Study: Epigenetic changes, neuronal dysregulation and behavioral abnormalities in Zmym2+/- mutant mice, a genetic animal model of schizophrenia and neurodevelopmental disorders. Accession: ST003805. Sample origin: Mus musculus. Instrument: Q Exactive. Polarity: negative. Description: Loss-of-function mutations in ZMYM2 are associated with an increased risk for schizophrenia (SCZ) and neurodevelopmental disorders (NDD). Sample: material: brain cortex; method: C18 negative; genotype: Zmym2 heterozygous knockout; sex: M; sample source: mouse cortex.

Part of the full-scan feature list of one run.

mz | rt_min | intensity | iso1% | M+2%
120.057 | 19.62 | 5.0e5 | - | -
171.067 | 19.62 | 4.7e5 | - | -
213.089 | 19.62 | 4.0e5 | - | -
150.011 | 19.62 | 3.2e5 | - | -
214.070 | 19.62 | 3.0e5 | 14 | -
146.011 | 19.63 | 9.4e5 | - | -
149.975 | 19.63 | 3.7e5 | - | -
131.036 | 19.64 | 1.6e6 | - | -
149.989 | 19.64 | 5.6e5 | - | -
83.025 | 19.64 | 5.3e5 | - | -
157.052 | 19.64 | 5.3e5 | - | -
89.024 | 19.64 | 3.7e5 | - | -
171.067 | 19.64 | 3.1e5 | - | -
121.029 | 19.64 | 6.4e5 | - | -
133.999 | 19.67 | 1.5e6 | - | -
131.036 | 19.68 | 1.2e6 | - | -
145.052 | 19.68 | 7.5e5 | - | -
90.009 | 19.68 | 7.1e5 | - | -
107.044 | 19.68 | 5.2e5 | - | -
130.041 | 19.68 | 4.1e5 | 11 | -
116.025 | 19.68 | 3.8e5 | - | -
118.041 | 19.68 | 3.0e5 | - | -
107.036 | 19.70 | 4.6e5 | - | -
133.999 | 19.71 | 1.4e6 | - | -
131.036 | 19.71 | 1.1e6 | - | -
130.041 | 19.71 | 4.6e5 | - | -
116.025 | 19.71 | 3.1e5 | - | -
157.052 | 19.71 | 3.1e5 | - | -
146.011 | 19.71 | 8.2e5 | - | -
130.041 | 19.73 | 3.3e5 | - | -
106.041 | 19.74 | 2.9e6 | - | -
146.011 | 19.76 | 8.0e5 | - | -
136.891 | 19.76 | 5.9e5 | - | -
131.036 | 19.78 | 1.5e6 | - | -
107.036 | 19.78 | 1.1e6 | - | -
145.052 | 19.78 | 7.5e5 | - | -
90.009 | 19.78 | 5.9e5 | - | -
133.052 | 19.78 | 3.2e5 | - | -
121.029 | 19.78 | 4.1e5 | - | -
110.007 | 19.81 | 7.3e5 | - | -
